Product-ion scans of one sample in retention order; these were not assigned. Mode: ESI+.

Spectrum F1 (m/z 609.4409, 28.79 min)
95.080:21 117.093:24 133.087:46 267.259:19 272.204:28 283.177:24 285.278:59 309.190:51 327.199:96 329.305:56 353.216:44 355.085:22 397.271:21 518.319:22 547.344:25 575.468:100 576.450:22 591.365:37

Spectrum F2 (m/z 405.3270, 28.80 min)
91.046:59 129.013:52 226.138:42 275.167:64 277.195:42 301.167:43 331.291:42 345.294:42 357.220:51 359.241:76 360.312:52 369.320:70 375.183:47 376.233:50 378.185:44 388.117:67 391.343:54 403.320:100

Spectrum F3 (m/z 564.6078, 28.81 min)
95.080:2 281.303:5 282.272:3 289.127:2 296.317:3 298.358:5 311.251:3 312.329:8 357.148:6 376.200:3 459.202:5 508.267:6 510.289:2 515.249:5 531.305:2 547.350:5 562.562:13 564.607:100

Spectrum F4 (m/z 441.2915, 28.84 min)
133.088:3 264.172:5 275.164:2 282.184:3 285.140:2 286.134:2 291.230:3 292.169:4 300.161:5 311.154:1 314.139:2 315.149:2 369.202:3 385.235:21 386.233:7 421.353:2 422.360:6 441.294:100

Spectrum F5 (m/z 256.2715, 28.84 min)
95.068:12 100.115:11 102.091:100 130.062:12 130.162:74 174.190:12

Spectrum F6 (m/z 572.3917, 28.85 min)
133.089:11 271.258:4 279.135:9 283.171:11 309.198:7 315.295:13 316.294:7 327.201:13 353.223:4 355.204:6 371.230:100 372.234:17 373.227:6 514.248:4 553.437:94 554.437:50 555.434:11 570.465:46

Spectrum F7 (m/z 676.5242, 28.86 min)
119.077:15 291.231:66 292.238:14 313.202:29 317.241:16 330.211:92 331.226:26 335.269:34 349.265:17 381.244:18 399.244:54 400.251:17 525.386:100 526.389:39 659.484:68 660.484:42 661.479:16 674.501:21

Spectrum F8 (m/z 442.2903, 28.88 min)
258.116:2 259.124:3 264.184:2 285.141:10 286.143:2 291.232:2 299.147:2 300.165:17 301.166:4 326.306:2 332.153:2 333.200:4 342.195:2 360.213:2 385.232:10 386.228:6 440.433:3 442.290:100

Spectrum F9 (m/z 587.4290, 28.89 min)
117.093:53 133.091:33 265.158:50 283.182:54 283.259:100 285.280:97 291.238:33 309.199:95 311.199:68 327.209:42 329.298:70 330.293:32 353.230:80 397.250:57 531.288:50 571.419:45 573.348:31 585.462:39

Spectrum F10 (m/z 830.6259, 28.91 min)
122.062:10 228.987:10 269.258:12 270.245:10 331.248:12 335.113:12 351.269:16 368.272:10 370.230:13 438.205:10 447.241:11 473.194:10 643.325:17 730.313:11 798.423:13 814.575:40 815.563:14 830.622:100

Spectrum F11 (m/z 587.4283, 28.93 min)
117.089:38 133.090:59 265.170:38 283.170:27 285.283:80 286.280:28 291.229:24 309.198:47 311.208:37 327.201:26 329.304:100 330.308:27 353.217:68 355.223:28 397.247:47 441.261:29 547.329:27 585.452:25

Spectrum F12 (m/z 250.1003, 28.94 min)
69.903:3 104.054:25 105.028:100 105.101:4 110.056:14 119.095:3 119.903:3 121.051:7 129.038:19 130.039:23 165.216:2 176.063:21 204.052:9

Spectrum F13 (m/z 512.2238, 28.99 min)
106.073:24 118.064:59 132.083:100 145.089:20 174.132:87 293.214:26 315.181:46 316.192:29 329.197:18 331.218:89 332.213:19 343.219:41 345.230:74 346.230:17 496.190:18 510.229:20 510.352:19 510.544:43

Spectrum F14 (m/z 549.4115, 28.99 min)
117.093:28 265.088:18 293.213:100 294.206:24 299.259:17 315.184:17 331.223:17 332.210:20 345.229:70 346.240:21 349.260:28 361.239:24 465.355:17 492.272:42 534.319:53 535.335:22 546.492:22 547.357:95

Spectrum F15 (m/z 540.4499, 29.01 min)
105.073:12 273.238:30 274.237:6 288.122:6 298.351:7 315.202:6 319.158:6 327.208:11 331.219:100 332.281:6 345.220:8 346.239:6 486.190:8 523.422:23 524.423:6 537.571:11 538.327:9 538.593:84

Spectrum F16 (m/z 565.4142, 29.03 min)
133.088:72 285.280:67 298.343:35 303.144:32 309.197:51 327.209:32 329.302:99 330.299:40 353.228:68 357.157:54 361.232:100 397.249:37 441.276:31 459.198:45 515.257:72 547.332:75 548.333:49 549.329:39

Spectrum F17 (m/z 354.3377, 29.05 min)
95.082:9 97.095:11 105.072:8 109.105:7 111.125:13 291.304:19 292.308:14 301.294:50 302.283:11 309.318:76 310.325:15 319.300:100 320.311:34 321.278:10 337.308:69 338.322:32 352.292:11 354.333:77

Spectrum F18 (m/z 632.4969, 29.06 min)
281.049:13 285.011:18 297.087:16 299.064:37 300.066:15 335.261:12 355.072:100 355.211:28 356.069:46 356.209:9 357.068:30 371.108:34 372.103:14 373.093:14 429.092:22 431.099:9 481.354:20 615.451:13

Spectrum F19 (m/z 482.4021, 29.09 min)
133.089:16 283.177:100 284.178:12 285.181:3 315.287:5 421.351:2 465.381:53 466.385:12 467.391:3 480.553:17

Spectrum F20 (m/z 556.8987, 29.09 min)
283.262:40 288.124:40 289.130:35 305.163:36 315.184:35 345.204:76 347.208:39 371.236:63 372.215:48 397.294:48 499.239:98 500.238:69 501.236:77 539.420:67 542.325:52 554.406:52 554.565:76 555.300:100

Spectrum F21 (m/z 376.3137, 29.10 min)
109.109:3 287.135:3 291.169:2 293.203:3 294.190:3 299.220:42 300.227:6 303.152:3 313.158:4 319.188:5 333.238:3 343.225:3 344.238:3 347.198:2 360.279:2 361.213:2 374.273:8 376.319:100

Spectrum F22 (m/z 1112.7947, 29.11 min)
283.167:4 324.071:5 334.259:5 357.142:9 373.124:4 394.177:5 423.312:8 461.254:4 528.229:7 550.190:5 554.315:5 576.347:6 631.343:6 801.367:7 803.531:6 1057.749:4 1075.971:5 1112.808:100

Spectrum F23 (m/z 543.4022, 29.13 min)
133.086:18 273.240:19 285.275:13 309.200:10 327.195:9 329.310:12 331.219:100 332.222:26 353.217:10 372.214:7 377.220:9 415.236:14 433.260:8 441.270:7 503.311:7 523.430:7 540.432:7 541.309:8

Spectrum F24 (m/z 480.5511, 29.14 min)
133.090:7 283.175:67 284.181:6 315.280:2 355.074:2 465.382:36 466.391:7 478.438:5 480.553:100

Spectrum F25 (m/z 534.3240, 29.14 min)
119.083:13 281.164:50 305.124:31 325.194:20 327.192:23 329.260:18 371.219:13 387.206:22 403.218:16 431.257:57 433.253:19 475.282:13 476.270:24 477.276:22 531.374:23 532.368:45 532.490:49 534.331:100

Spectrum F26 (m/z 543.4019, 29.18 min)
117.090:14 133.087:30 265.171:12 283.178:12 285.282:35 309.191:30 327.206:12 329.304:35 331.220:100 332.221:26 353.218:27 377.209:52 397.249:12 415.266:11 441.272:12 459.297:12 503.316:11 541.315:11

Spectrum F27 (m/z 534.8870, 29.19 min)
281.177:100 305.133:57 325.190:72 327.180:31 347.247:57 369.205:53 387.207:43 403.194:31 431.254:98 432.269:48 433.271:36 452.461:27 476.257:44 477.257:36 516.371:33 532.360:63 532.493:98 533.377:49

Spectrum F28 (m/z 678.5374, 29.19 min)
107.083:3 270.243:100 271.243:22 291.228:4 330.209:4 331.213:3 335.167:11 376.184:4 399.239:3 624.494:3 642.520:8 643.513:4 660.514:15 661.522:7 663.468:4 664.449:3 676.506:7 678.531:10

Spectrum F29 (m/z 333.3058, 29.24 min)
105.067:10 107.066:22 111.119:10 130.079:14 133.130:16 149.018:12 254.094:10 261.121:12 272.132:12 274.126:15 288.208:14 290.192:12 291.085:11 302.160:21 314.234:10 315.218:26 317.228:14 331.208:100

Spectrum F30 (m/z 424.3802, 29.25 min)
105.069:4 109.100:5 121.029:4 127.114:20 128.116:5 130.162:7 277.223:4 295.223:4 301.145:12 301.268:4 365.198:9 406.369:100 407.366:35 408.354:6 409.356:4 422.282:8 422.375:7 424.375:49

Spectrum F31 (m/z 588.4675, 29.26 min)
105.067:10 277.214:14 287.235:21 291.231:91 292.237:24 293.180:19 311.189:100 312.191:26 317.120:11 331.265:35 355.217:11 427.316:13 437.326:37 438.330:22 441.341:14 571.425:32 572.434:13 586.531:11

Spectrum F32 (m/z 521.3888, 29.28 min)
133.088:89 265.156:29 283.174:20 285.275:100 286.283:25 309.194:73 327.200:20 329.313:36 351.205:19 353.223:48 397.251:42 415.264:20 459.292:33 463.243:25 503.310:52 518.537:23 519.320:26 519.477:24

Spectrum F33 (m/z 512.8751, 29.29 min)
118.062:10 273.144:12 275.150:40 287.158:12 289.165:19 327.204:12 331.223:20 339.102:71 340.103:19 345.235:54 346.241:41 347.243:11 379.131:100 380.133:40 381.133:15 510.212:46 510.527:14 511.214:64

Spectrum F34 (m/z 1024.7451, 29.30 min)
113.055:1 117.090:2 133.093:2 134.117:1 294.064:1 329.286:2 357.147:1 437.328:1 438.315:1 441.294:1 526.346:1 591.512:1 713.442:1 714.425:1 1007.700:4 1008.728:1 1009.738:1 1024.742:100

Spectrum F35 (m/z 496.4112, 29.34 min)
283.176:79 287.254:100 290.144:17 305.159:29 306.187:30 325.088:46 354.292:20 365.113:64 437.165:21 438.200:43 439.203:25 441.267:26 451.372:49 465.261:44 466.263:20 479.396:58 494.313:45 494.503:47

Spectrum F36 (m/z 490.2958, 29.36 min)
105.032:15 263.114:22 281.166:44 282.165:18 283.172:24 289.138:21 299.259:18 327.187:19 354.305:26 387.234:16 409.195:16 431.265:16 434.220:30 435.213:18 437.192:100 455.341:48 456.344:19 488.407:30

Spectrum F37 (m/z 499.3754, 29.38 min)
117.091:96 133.089:100 283.171:61 285.279:83 287.269:60 309.189:90 329.306:78 353.227:82 365.120:36 415.269:44 431.152:36 444.207:40 445.213:53 459.279:44 496.483:41 497.323:70 497.477:67 499.372:40

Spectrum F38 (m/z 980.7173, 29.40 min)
115.078:2 117.094:3 133.089:4 134.110:2 158.098:2 283.281:3 285.274:4 286.284:2 309.199:2 329.315:4 357.115:2 668.328:2 706.404:2 963.692:5 964.068:2 964.700:12 965.690:7 980.716:100

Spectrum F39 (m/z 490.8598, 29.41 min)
105.077:26 281.164:100 283.167:25 283.262:24 303.149:15 325.198:39 327.201:23 354.311:25 357.147:20 369.205:17 387.223:16 388.241:18 409.193:16 434.235:22 435.213:26 436.202:15 437.189:87 455.337:26

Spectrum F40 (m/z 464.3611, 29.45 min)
105.067:36 171.156:25 295.210:25 296.238:20 303.143:24 313.269:28 352.214:27 353.185:24 369.225:24 389.176:18 409.162:31 430.255:27 431.295:32 444.280:19 446.313:25 447.256:25 448.231:33 462.406:100

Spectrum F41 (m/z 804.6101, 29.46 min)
117.090:5 291.204:5 309.202:7 311.281:5 329.237:4 341.346:13 342.344:5 361.227:6 373.113:5 397.246:5 454.379:4 514.135:4 548.378:5 591.360:47 592.352:18 593.362:11 788.604:6 804.613:100

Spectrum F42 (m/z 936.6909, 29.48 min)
117.083:28 133.083:31 362.243:20 383.292:21 397.287:29 415.310:100 416.304:28 481.304:28 496.260:19 537.284:18 544.200:31 626.186:27 672.175:22 801.013:20 920.698:28 921.644:62 922.499:20 924.690:18

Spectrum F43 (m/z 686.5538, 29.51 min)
273.242:19 335.168:16 341.331:13 357.149:64 358.160:13 359.033:8 361.301:8 362.301:8 376.192:8 379.317:19 419.339:34 420.357:9 613.317:8 629.411:9 669.523:16 670.534:13 671.480:10 686.547:100

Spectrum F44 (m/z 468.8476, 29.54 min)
91.050:14 95.091:15 101.056:19 105.073:22 107.082:23 280.173:22 283.177:35 289.118:25 303.153:17 329.254:16 345.215:14 389.309:13 393.108:15 422.319:18 449.298:14 451.366:45 466.438:100 467.315:45

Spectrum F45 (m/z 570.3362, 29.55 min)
132.082:18 174.132:13 269.245:13 270.238:9 357.144:10 371.232:57 372.246:13 387.248:20 474.192:20 513.271:12 515.265:10 553.435:19 567.382:11 567.634:17 568.258:11 568.441:9 568.602:9 570.330:100

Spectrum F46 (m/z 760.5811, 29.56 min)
133.085:3 283.258:2 311.295:4 353.226:2 369.367:2 371.089:2 371.227:2 397.250:2 547.342:56 548.343:16 549.355:4 671.376:2 743.551:5 744.567:3 746.441:2 758.439:3 758.533:3 760.585:100

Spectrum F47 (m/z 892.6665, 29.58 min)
288.137:44 300.239:31 341.351:44 347.241:32 423.299:31 424.345:32 496.197:62 497.184:100 498.404:37 510.250:33 512.235:56 513.229:60 514.257:45 515.233:33 570.314:32 622.686:31 876.634:54 877.635:80

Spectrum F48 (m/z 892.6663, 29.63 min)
89.056:24 311.322:22 329.305:25 331.206:22 341.346:20 342.339:21 345.230:17 397.229:24 496.186:19 498.193:44 512.259:20 513.190:21 681.459:21 839.323:24 876.643:52 877.629:100 878.644:24 892.679:26

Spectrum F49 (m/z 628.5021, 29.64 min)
279.122:4 291.214:4 309.203:4 321.174:4 331.218:5 349.258:6 354.198:4 355.204:7 371.230:7 393.194:4 415.259:100 416.261:16 417.264:6 533.311:4 611.476:4 625.354:4 626.520:7 628.501:47

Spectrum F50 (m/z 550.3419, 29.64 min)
101.057:5 174.137:6 260.127:7 302.144:6 303.154:22 304.160:5 359.214:27 360.221:10 361.235:34 362.235:10 421.201:15 492.266:11 494.260:4 516.301:4 547.490:8 548.354:15 548.520:15 550.350:100

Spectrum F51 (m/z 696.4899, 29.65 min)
269.164:4 283.264:100 284.265:26 285.284:4 303.190:6 307.263:4 309.226:3 327.290:4 347.229:3 349.273:4 369.359:3 397.248:4 415.342:3 641.321:3 661.404:3 679.470:4 694.437:9 696.493:10

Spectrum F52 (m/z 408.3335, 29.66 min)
107.063:5 123.116:6 130.157:6 251.049:11 275.143:5 308.203:6 319.191:6 328.142:6 335.141:7 347.277:5 363.314:100 364.315:8 389.281:6 390.288:11 391.342:20 392.317:13 393.304:13 406.354:13

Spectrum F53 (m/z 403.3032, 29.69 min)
95.078:2 262.107:4 275.120:45 276.129:6 277.211:2 289.130:8 290.140:11 295.222:3 305.163:24 306.170:6 347.179:100 348.179:23 349.186:2 358.303:2 359.251:2

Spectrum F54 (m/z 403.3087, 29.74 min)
101.057:5 102.063:4 262.117:6 275.118:39 276.117:6 289.132:12 290.133:13 305.165:20 347.181:100 348.180:23 349.203:6 358.323:6 359.247:10 365.302:8 385.366:4 386.236:5 401.281:7 401.390:5

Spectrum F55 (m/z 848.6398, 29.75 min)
117.090:8 133.093:9 285.280:14 309.185:4 311.327:4 329.313:7 353.224:7 369.368:11 373.188:7 425.287:4 427.416:4 429.280:4 441.273:6 636.395:4 831.607:16 832.602:65 833.608:26 848.633:100

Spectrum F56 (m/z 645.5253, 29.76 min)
335.173:24 336.274:31 337.261:16 375.313:13 418.337:15 436.362:100 437.362:40 454.371:40 455.373:15 591.495:63 592.492:21 609.510:51 610.522:19 627.504:38 628.514:21 642.511:19 643.496:16 645.516:28

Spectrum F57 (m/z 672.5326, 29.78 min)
283.261:26 284.266:5 309.201:4 327.209:3 353.213:2 357.150:3 371.234:3 415.260:4 459.287:100 460.288:22 461.290:5 655.504:5 672.531:65

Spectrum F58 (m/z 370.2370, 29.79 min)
91.058:3 105.066:2 115.034:2 116.068:5 257.123:2 288.154:12 291.194:6 292.194:3 305.250:2 324.319:4 325.178:29 326.171:6 327.190:2 335.302:3 351.259:3 368.130:2 368.421:66 370.241:100

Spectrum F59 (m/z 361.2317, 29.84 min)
116.053:7 134.098:2 261.134:2 264.138:2 273.122:4 275.121:10 287.153:2 288.136:7 289.136:6 290.141:3 303.151:9 304.157:3 305.167:62 306.170:12 346.208:5 347.207:2 359.239:2 361.230:100

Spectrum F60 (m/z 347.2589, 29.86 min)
91.051:4 106.067:11 117.058:16 118.066:52 119.070:5 120.081:2 130.067:11 131.074:12 132.082:88 133.085:9 142.078:2 144.084:27 145.091:24 146.098:7 158.101:15 159.109:19 174.135:100 175.138:13

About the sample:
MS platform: micrOTOF-Q II
Preparation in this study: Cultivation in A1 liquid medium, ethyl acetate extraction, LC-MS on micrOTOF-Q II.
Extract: ethyl acetate
Run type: medium control
Material: culture extract
Medium: A1 liquid medium
Project: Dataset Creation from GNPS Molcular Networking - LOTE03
